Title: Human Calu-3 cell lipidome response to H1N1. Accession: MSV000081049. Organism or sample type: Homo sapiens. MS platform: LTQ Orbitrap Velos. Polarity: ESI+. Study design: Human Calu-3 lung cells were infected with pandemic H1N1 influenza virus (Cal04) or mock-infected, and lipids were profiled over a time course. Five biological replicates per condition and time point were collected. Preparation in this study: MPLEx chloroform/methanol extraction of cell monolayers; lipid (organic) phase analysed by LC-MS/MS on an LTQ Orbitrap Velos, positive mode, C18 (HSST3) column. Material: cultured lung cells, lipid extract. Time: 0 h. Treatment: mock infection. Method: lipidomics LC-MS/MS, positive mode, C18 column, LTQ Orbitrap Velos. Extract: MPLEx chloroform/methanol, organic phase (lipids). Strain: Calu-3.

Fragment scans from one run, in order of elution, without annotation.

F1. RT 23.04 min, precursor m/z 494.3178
104.106 (68), 124.998 (5), 155.008 (6), 181.023 (15), 184.071 (63), 185.075 (7), 240.096 (23), 279.264 (4), 322.305 (8), 353.300 (100)

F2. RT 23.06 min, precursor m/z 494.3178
184.084 (5), 240.049 (5), 353.253 (33), 407.348 (2), 433.411 (4), 476.270 (100), 476.947 (4)

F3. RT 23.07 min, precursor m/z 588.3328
152.005 (31), 219.171 (25), 241.153 (9), 370.169 (55), 588.332 (100)

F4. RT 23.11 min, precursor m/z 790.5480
572.161 (7), 605.652 (100), 646.590 (6), 687.139 (7), 730.551 (16), 731.670 (9), 732.491 (40), 768.152 (7), 772.799 (8), 773.609 (10)

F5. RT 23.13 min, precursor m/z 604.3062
322.126 (47), 379.678 (47), 386.150 (100), 470.110 (77), 481.130 (39), 487.269 (42), 518.330 (44), 545.264 (43), 585.518 (67), 586.497 (83)

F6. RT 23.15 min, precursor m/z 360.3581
91.053 (2), 119.084 (100), 240.265 (25), 242.281 (4), 360.358 (96)

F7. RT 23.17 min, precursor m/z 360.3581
119.037 (38), 240.254 (100), 314.286 (2), 342.372 (7), 343.346 (2)

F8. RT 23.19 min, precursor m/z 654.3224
108.906 (6), 126.042 (6), 154.102 (5), 204.025 (6), 222.067 (6), 433.957 (6), 525.175 (17), 526.158 (10), 581.233 (100), 637.296 (30)

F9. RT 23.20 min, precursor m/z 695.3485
184.162 (22), 517.449 (22), 580.683 (36), 591.163 (29), 601.329 (26), 610.514 (100), 611.651 (31), 642.651 (22), 658.536 (33), 677.571 (60)

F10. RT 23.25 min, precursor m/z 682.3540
273.306 (2), 429.419 (2), 637.331 (100)

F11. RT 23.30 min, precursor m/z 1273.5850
525.267 (17), 581.257 (37), 637.332 (100), 638.285 (2)

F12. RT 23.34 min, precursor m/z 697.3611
183.991 (3), 393.081 (11), 453.057 (4), 469.094 (6), 525.172 (30), 526.160 (4), 581.234 (100), 582.217 (4), 637.294 (26), 659.285 (5)

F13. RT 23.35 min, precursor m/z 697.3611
527.315 (55), 599.494 (37), 637.459 (32), 638.332 (30), 639.273 (51), 641.164 (35), 654.423 (64), 659.425 (64), 660.426 (100), 680.312 (48)

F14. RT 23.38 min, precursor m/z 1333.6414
660.285 (42), 665.357 (50), 697.525 (42), 1015.510 (75), 1077.728 (44), 1164.545 (44), 1271.219 (100), 1278.722 (54), 1297.806 (80), 1316.163 (68)

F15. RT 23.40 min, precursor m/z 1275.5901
469.202 (3), 525.408 (9), 526.309 (9), 527.219 (5), 581.288 (20), 582.286 (32), 583.278 (20), 637.335 (64), 638.289 (100), 639.383 (70)

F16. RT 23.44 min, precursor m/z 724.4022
345.139 (30), 488.444 (27), 583.539 (27), 587.397 (30), 626.449 (55), 651.844 (33), 679.329 (35), 688.333 (50), 696.160 (100), 707.706 (43)

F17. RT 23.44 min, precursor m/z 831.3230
184.071 (100), 185.074 (7), 219.171 (5), 334.982 (5), 469.094 (6), 509.113 (6), 525.154 (12), 526.153 (11), 633.088 (6), 647.131 (5)

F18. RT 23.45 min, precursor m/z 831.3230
294.021 (100), 490.343 (37), 536.375 (35), 618.426 (60), 621.306 (53), 758.626 (43), 773.151 (45), 788.719 (96), 798.158 (32), 812.895 (39)

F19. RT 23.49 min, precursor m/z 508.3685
189.117 (11), 238.052 (24), 409.937 (13), 421.403 (41), 447.385 (100), 448.335 (34), 489.097 (11), 490.465 (30), 491.446 (13), 494.261 (10)

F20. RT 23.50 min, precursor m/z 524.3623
141.068 (4), 159.078 (2), 227.044 (5), 239.043 (30), 283.106 (4), 295.106 (4), 337.019 (10), 393.081 (5), 413.050 (10), 469.111 (100)

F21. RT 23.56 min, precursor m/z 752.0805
114.090 (15), 115.074 (43), 125.058 (5), 143.068 (100), 171.063 (21), 184.070 (18), 222.182 (5), 304.259 (19), 525.153 (4), 647.039 (7)

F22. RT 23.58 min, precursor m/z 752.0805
392.330 (21), 466.961 (21), 637.243 (40), 692.329 (20), 693.339 (63), 695.157 (75), 697.203 (100), 731.808 (15), 734.089 (16), 735.193 (53)

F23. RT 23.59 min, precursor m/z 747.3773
184.041 (100), 185.123 (29), 463.356 (37), 615.513 (23), 623.477 (26), 654.416 (27), 655.463 (18), 686.920 (37), 719.740 (46), 729.771 (19)

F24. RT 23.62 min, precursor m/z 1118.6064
659.460 (40), 660.579 (46), 800.889 (43), 1000.523 (63), 1018.640 (37), 1062.511 (40), 1076.688 (52), 1097.069 (66), 1100.869 (100), 1101.830 (39)

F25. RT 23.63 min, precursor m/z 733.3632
360.320 (37), 431.356 (33), 637.908 (48), 645.520 (100), 675.682 (51), 678.363 (36), 679.085 (53), 691.670 (51), 703.310 (35), 718.416 (87)

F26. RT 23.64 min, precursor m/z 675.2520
184.071 (8), 507.141 (11), 525.158 (3), 563.203 (100), 619.265 (34), 675.251 (70)

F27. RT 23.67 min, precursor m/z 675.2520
563.329 (12), 619.310 (100), 657.447 (3)

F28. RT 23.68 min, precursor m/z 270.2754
147.179 (6), 155.116 (6), 158.173 (100), 252.181 (19)

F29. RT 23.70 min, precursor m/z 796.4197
124.997 (3), 160.912 (11), 184.070 (100), 185.074 (2), 525.150 (3), 736.381 (3)

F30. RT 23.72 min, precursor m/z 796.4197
214.958 (22), 578.592 (23), 655.275 (21), 669.579 (22), 734.611 (38), 736.215 (82), 737.360 (100), 760.564 (29), 766.387 (23), 778.290 (26)

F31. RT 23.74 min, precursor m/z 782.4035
375.105 (9), 550.312 (9), 599.651 (27), 633.042 (10), 659.176 (9), 663.258 (10), 684.704 (11), 722.236 (93), 723.572 (100), 764.444 (15)

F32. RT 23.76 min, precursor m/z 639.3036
338.022 (3), 393.081 (4), 394.084 (8), 395.086 (7), 471.117 (3), 526.175 (15), 527.178 (31), 582.237 (21), 583.240 (100), 639.302 (14)

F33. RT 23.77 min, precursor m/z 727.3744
184.071 (22), 369.177 (30), 525.148 (8), 526.154 (10), 557.195 (22), 581.232 (5), 613.259 (82), 669.320 (100), 700.224 (6), 727.368 (14)

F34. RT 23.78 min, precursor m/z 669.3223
181.024 (18), 245.090 (8), 283.106 (12), 313.116 (31), 369.178 (100), 383.193 (4), 501.137 (4), 557.198 (56), 613.260 (98), 669.322 (45)

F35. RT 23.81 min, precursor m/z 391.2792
113.106 (5), 148.998 (13), 167.030 (3), 251.012 (100), 251.953 (2), 279.178 (14), 335.153 (2), 373.247 (6)

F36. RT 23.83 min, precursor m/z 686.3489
428.226 (9), 431.264 (30), 459.507 (9), 468.225 (14), 566.951 (12), 625.330 (57), 643.321 (11), 666.199 (10), 668.483 (37), 669.589 (100)

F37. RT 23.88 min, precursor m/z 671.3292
313.116 (17), 314.119 (19), 369.178 (38), 370.181 (59), 371.184 (45), 558.202 (25), 559.205 (49), 614.263 (32), 615.266 (100), 671.329 (57)

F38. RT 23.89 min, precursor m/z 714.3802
181.024 (28), 189.028 (5), 245.090 (10), 283.106 (14), 313.116 (38), 369.178 (100), 501.136 (5), 557.198 (50), 613.260 (69), 669.322 (26)

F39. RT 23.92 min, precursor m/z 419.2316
117.020 (23), 181.088 (2), 193.052 (15), 219.083 (5), 221.060 (46), 297.140 (100), 401.254 (6)

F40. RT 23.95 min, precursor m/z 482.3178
104.083 (6), 341.327 (100), 421.325 (3), 464.335 (21), 465.317 (6)

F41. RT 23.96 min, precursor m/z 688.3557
431.129 (3), 546.963 (2), 603.278 (3), 625.826 (3), 627.320 (18), 628.318 (5), 656.234 (2), 670.397 (14), 671.380 (100), 679.332 (5)

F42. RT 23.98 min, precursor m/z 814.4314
128.105 (100), 145.095 (5), 146.115 (46), 184.070 (41), 207.995 (18), 369.176 (9), 557.193 (4), 607.545 (3), 613.259 (20), 669.320 (31)

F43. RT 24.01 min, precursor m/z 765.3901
580.555 (10), 667.603 (48), 669.338 (100), 680.453 (12), 705.474 (46), 706.515 (40), 707.317 (8), 721.574 (12), 730.520 (8), 747.528 (18)

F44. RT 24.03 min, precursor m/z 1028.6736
908.299 (45), 942.630 (53), 967.635 (81), 968.666 (69), 980.794 (47), 984.318 (45), 1009.996 (80), 1010.643 (100), 1011.953 (47), 1028.675 (59)

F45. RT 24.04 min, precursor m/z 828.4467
104.106 (4), 142.121 (100), 160.131 (35), 184.071 (89), 223.968 (8), 309.275 (18), 518.401 (3), 613.263 (10), 650.838 (3), 669.320 (17)

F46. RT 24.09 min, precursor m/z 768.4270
100.086 (3), 100.111 (100), 181.023 (4), 184.071 (31), 283.105 (4), 313.116 (10), 369.177 (40), 557.198 (23), 613.260 (80), 669.321 (79)

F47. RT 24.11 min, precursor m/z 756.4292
181.021 (3), 184.070 (78), 185.074 (3), 283.104 (3), 313.116 (8), 369.177 (47), 557.196 (24), 565.266 (3), 613.259 (83), 669.321 (100)

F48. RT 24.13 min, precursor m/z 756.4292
566.326 (7), 637.863 (4), 669.435 (100), 695.314 (5), 696.433 (15), 697.614 (14), 713.718 (5), 720.645 (6), 737.599 (6), 738.621 (16)

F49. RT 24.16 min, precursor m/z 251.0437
117.144 (13), 123.112 (16), 135.124 (7), 173.013 (6), 175.100 (18), 191.118 (9), 193.063 (4), 209.252 (6), 215.258 (21), 233.190 (100)

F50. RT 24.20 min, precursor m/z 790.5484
582.201 (6), 605.663 (100), 649.528 (9), 669.416 (38), 687.223 (19), 716.147 (4), 730.481 (11), 731.555 (42), 772.335 (5), 773.563 (10)

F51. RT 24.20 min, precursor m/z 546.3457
104.106 (53), 146.980 (11), 341.300 (7), 487.272 (100), 546.344 (5)

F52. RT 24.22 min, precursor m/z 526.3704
104.106 (52), 105.109 (17), 184.071 (100), 185.074 (40), 186.075 (26), 465.228 (5), 469.110 (4), 470.114 (20), 508.360 (13), 526.371 (26)

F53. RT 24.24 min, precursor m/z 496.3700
104.106 (100), 124.998 (9), 184.071 (48), 435.218 (2), 496.369 (11)

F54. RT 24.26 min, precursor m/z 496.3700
104.123 (54), 184.001 (33), 283.202 (4), 435.323 (27), 436.261 (5), 437.336 (5), 460.263 (4), 478.337 (100), 479.477 (42), 487.899 (5)

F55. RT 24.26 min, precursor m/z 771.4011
102.126 (100), 103.060 (47), 103.085 (91), 103.130 (14), 184.070 (61), 369.178 (26), 557.194 (15), 613.261 (52), 669.322 (65), 670.321 (11)

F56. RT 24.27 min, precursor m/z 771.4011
577.101 (4), 581.355 (4), 655.671 (3), 668.367 (7), 669.421 (100), 670.414 (11), 672.475 (4), 711.456 (4), 712.537 (4), 754.551 (8)

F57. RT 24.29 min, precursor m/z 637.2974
184.071 (5), 337.019 (7), 393.081 (16), 469.111 (5), 525.172 (39), 581.234 (100), 637.296 (14)

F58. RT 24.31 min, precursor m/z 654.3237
175.168 (3), 468.489 (3), 556.710 (4), 569.316 (6), 593.248 (5), 594.368 (6), 618.613 (3), 636.318 (22), 637.418 (100), 646.025 (4)

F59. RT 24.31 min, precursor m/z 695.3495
104.105 (8), 133.084 (12), 184.070 (100), 185.073 (12), 357.107 (8), 389.377 (6), 487.264 (6), 525.159 (6), 610.316 (10), 635.278 (23)

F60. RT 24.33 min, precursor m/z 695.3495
184.062 (30), 523.327 (31), 553.260 (45), 597.560 (43), 610.536 (57), 635.348 (82), 651.489 (31), 676.445 (31), 677.472 (100), 678.471 (47)

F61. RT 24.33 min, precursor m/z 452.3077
155.008 (4), 280.296 (100), 298.306 (42), 378.271 (12), 434.297 (20), 452.307 (20)

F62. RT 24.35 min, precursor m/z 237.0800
116.966 (100), 134.977 (10), 152.987 (3), 195.033 (67)

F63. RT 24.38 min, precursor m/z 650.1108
184.092 (100), 401.308 (5), 565.264 (10), 589.505 (8), 593.436 (4), 605.876 (5), 607.402 (9), 627.771 (5), 631.716 (12), 633.006 (83)

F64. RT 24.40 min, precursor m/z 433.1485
98.983 (100), 208.950 (26), 210.947 (34), 212.944 (4), 244.994 (6), 320.915 (8), 321.024 (6), 322.912 (6), 377.087 (18), 433.148 (29)

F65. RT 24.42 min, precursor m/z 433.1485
208.864 (6), 210.949 (5), 318.860 (6), 320.890 (80), 322.900 (59), 377.063 (100), 415.309 (5)

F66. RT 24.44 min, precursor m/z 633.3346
169.130 (63), 265.267 (40), 433.160 (48), 535.579 (30), 548.357 (65), 559.587 (50), 573.475 (75), 601.283 (49), 615.431 (100), 624.322 (81)

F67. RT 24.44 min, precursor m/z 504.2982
120.964 (4), 145.996 (2), 164.006 (2), 195.000 (3), 341.301 (12), 443.247 (14), 461.257 (100), 504.294 (5)

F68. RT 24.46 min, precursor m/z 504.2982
443.279 (100), 448.413 (3), 461.309 (89), 486.306 (19), 487.357 (6)

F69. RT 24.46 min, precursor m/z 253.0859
108.925 (52), 109.099 (11), 116.966 (38), 132.961 (18), 150.953 (14), 168.982 (100), 193.000 (17), 195.033 (42), 211.028 (15), 229.920 (33)

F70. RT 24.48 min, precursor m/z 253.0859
169.084 (8), 175.013 (13), 176.975 (6), 179.168 (5), 193.066 (29), 195.015 (100), 207.259 (11), 210.960 (69), 217.156 (20), 235.240 (79)

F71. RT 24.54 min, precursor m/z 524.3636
104.106 (53), 184.071 (100), 258.106 (3), 341.300 (3), 506.353 (10), 524.363 (21)

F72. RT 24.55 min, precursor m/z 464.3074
155.008 (49), 171.135 (10), 224.976 (17), 267.264 (6), 292.296 (100), 310.306 (68), 341.299 (4), 390.272 (13), 446.297 (25), 464.304 (32)

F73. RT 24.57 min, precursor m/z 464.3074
292.343 (5), 310.326 (28), 421.233 (27), 446.292 (100), 447.221 (6)

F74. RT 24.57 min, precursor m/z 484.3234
95.084 (5), 104.106 (25), 105.109 (6), 125.094 (13), 171.099 (11), 341.300 (30), 342.090 (4), 342.304 (26), 343.306 (100), 424.168 (9)

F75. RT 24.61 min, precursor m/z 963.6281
310.348 (2), 341.273 (15), 421.262 (3), 464.367 (23), 482.312 (100), 483.143 (2), 945.656 (3)

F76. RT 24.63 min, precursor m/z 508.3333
367.334 (100), 421.339 (2), 445.439 (3), 490.373 (21), 491.472 (2)

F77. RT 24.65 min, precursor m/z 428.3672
208.955 (3), 267.279 (12), 270.258 (6), 309.320 (21), 318.859 (38), 341.208 (8), 369.266 (100), 372.311 (2), 410.356 (7), 411.192 (5)

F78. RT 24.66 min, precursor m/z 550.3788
104.106 (55), 184.071 (100), 258.106 (3), 367.315 (2), 532.368 (11), 550.378 (20)

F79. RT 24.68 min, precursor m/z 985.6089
341.300 (13), 443.247 (15), 461.257 (100), 504.298 (41), 541.209 (6), 559.220 (7), 584.250 (13), 597.234 (20), 863.492 (38), 881.505 (14)

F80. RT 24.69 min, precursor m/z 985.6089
443.398 (6), 461.355 (8), 504.304 (100), 627.445 (5), 863.535 (39), 881.594 (4), 906.626 (4), 924.639 (88), 942.700 (7), 967.617 (9)

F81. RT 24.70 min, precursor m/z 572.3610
104.106 (52), 146.980 (14), 367.315 (6), 513.287 (100), 572.361 (4)

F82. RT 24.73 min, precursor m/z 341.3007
81.104 (43), 209.062 (19), 225.190 (23), 249.143 (20), 265.306 (28), 267.254 (26), 281.263 (51), 285.229 (100), 298.930 (17), 323.300 (85)

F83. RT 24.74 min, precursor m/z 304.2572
91.053 (5), 109.099 (4), 113.058 (3), 121.100 (3), 212.235 (6), 215.124 (7), 224.975 (5), 286.171 (3), 286.928 (3), 304.257 (100)

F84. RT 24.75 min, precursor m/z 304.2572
215.122 (85), 243.189 (45), 248.155 (43), 261.255 (42), 262.089 (50), 263.889 (28), 269.275 (52), 277.047 (49), 286.310 (100), 287.224 (56)

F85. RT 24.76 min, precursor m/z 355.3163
103.074 (16), 104.077 (6), 109.100 (57), 266.995 (16), 268.974 (5), 285.006 (100), 295.190 (24), 313.200 (16), 325.289 (7), 337.289 (5)

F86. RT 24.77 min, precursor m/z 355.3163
109.027 (59), 127.033 (47), 255.177 (9), 266.975 (54), 285.064 (7), 295.226 (36), 297.186 (7), 325.317 (14), 337.370 (100), 338.397 (21)

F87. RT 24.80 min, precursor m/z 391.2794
71.096 (5), 133.125 (6), 148.949 (100), 167.018 (16), 195.086 (46), 250.987 (55), 261.072 (30), 279.082 (85), 373.288 (32), 374.284 (5)

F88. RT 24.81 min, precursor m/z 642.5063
97.100 (7), 99.116 (2), 111.116 (3), 117.089 (11), 131.069 (2), 133.084 (100), 175.093 (2), 177.109 (25), 221.134 (4), 299.290 (3)

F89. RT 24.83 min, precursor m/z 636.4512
183.991 (100), 538.280 (2), 580.329 (13), 581.255 (19), 618.397 (5), 619.435 (4)

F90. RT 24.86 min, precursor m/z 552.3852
104.106 (42), 105.109 (11), 184.070 (100), 185.074 (36), 186.075 (21), 295.190 (13), 296.193 (14), 313.200 (11), 314.204 (10), 552.387 (9)

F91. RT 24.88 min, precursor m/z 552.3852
184.031 (15), 185.079 (5), 186.082 (3), 295.174 (25), 296.173 (20), 494.367 (3), 532.479 (3), 533.465 (22), 534.425 (100), 535.460 (4)

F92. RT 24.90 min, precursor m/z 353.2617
109.108 (10), 123.154 (13), 151.187 (30), 179.205 (11), 191.239 (8), 193.168 (9), 293.174 (9), 317.358 (12), 335.211 (100), 336.239 (14)

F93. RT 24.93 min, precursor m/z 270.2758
158.180 (15), 207.965 (12), 212.215 (14), 228.216 (9), 234.280 (14), 235.217 (16), 238.244 (39), 243.168 (10), 252.165 (100), 253.228 (77)

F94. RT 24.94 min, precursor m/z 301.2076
161.120 (14), 163.125 (30), 201.239 (18), 217.205 (15), 255.287 (39), 259.091 (26), 265.237 (21), 282.289 (15), 283.292 (100), 292.366 (31)

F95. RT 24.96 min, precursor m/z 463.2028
207.972 (4), 208.981 (4), 222.974 (5), 223.975 (24), 224.976 (100), 235.202 (2), 459.171 (7), 460.185 (5), 461.187 (23), 463.202 (45)

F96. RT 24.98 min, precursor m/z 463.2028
257.094 (3), 403.362 (5), 407.118 (6), 443.260 (9), 444.407 (13), 446.443 (4), 458.239 (3), 459.229 (8), 460.251 (28), 461.205 (100)

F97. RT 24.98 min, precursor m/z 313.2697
95.084 (29), 97.100 (10), 103.074 (5), 109.100 (21), 111.115 (3), 123.115 (10), 137.131 (4), 239.233 (5), 257.244 (19), 313.269 (100)

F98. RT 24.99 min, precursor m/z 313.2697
81.060 (14), 95.093 (22), 109.125 (26), 123.139 (20), 137.045 (16), 239.196 (92), 257.212 (100), 281.195 (14), 295.261 (17), 313.272 (71)

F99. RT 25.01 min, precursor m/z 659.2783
453.182 (2), 598.510 (2), 599.389 (100), 600.450 (27), 640.890 (2)

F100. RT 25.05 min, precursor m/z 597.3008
339.378 (33), 340.372 (37), 341.228 (100), 469.481 (36), 498.420 (57), 501.222 (27), 537.396 (62), 568.141 (40), 578.659 (43), 579.662 (44)
